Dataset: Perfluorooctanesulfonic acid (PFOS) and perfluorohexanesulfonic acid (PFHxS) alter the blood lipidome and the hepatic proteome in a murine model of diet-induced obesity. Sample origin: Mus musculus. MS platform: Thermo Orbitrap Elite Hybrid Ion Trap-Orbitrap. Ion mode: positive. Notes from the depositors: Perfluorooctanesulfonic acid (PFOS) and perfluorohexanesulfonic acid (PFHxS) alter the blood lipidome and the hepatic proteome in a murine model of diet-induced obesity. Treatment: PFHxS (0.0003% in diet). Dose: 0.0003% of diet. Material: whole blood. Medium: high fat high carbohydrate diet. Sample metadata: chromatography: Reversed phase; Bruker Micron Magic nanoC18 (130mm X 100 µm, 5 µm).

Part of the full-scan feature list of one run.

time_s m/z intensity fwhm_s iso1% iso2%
2308 683.006 1.6e3 136 53 -
2310 491.085 2.0e3 36 - -
2310 369.989 1.7e3 101 - -
2310 480.308 1.3e3 17 - -
2310 666.926 1.3e3 24 - -
2310 716.955 1.1e3 46 - -
2310 1045.598 9.8e2 17 - -
2311 361.273 2.1e3 13 - -
2311 725.454 1.4e3 38 - -
2311 1260.326 1.3e3 77 - -
2311 365.106 1.2e3 57 - -
2311 457.117 1.0e3 40 - -
2313 502.292 3.2e3 22 - -
2313 548.058 1.8e3 175 - -
2313 456.120 1.5e3 193 - -
2313 458.100 1.2e3 7 - -
2313 443.068 1.1e3 48 - -
2313 483.215 1.1e3 17 - -
2313 784.185 1.1e3 141 - -
2313 705.580 9.1e2 26 - -
2316 766.155 4.1e3 153 - -
2316 524.274 1.7e3 7 - -
2316 383.063 1.2e3 55 - -
2316 1001.572 1.1e3 21 - -
2316 441.298 1.0e3 30 - -
2316 409.115 9.7e2 33 - -
2316 669.173 9.4e2 44 - -
2316 857.183 8.9e2 43 - -
2316 376.259 8.6e2 42 - -
2317 397.042 1.4e4 13 24 15
2317 391.152 6.7e3 10 - -
2317 517.101 1.5e3 129 - -
2317 931.222 1.1e3 44 - -
2317 1261.324 1.1e3 47 - -
2317 711.144 1.1e3 20 - -
2317 421.992 1.0e3 24 - -
2317 595.380 9.2e2 32 - -
2317 367.070 9.2e2 38 - -
2317 1259.325 9.2e2 63 - -
2321 707.167 7.2e3 200 - -
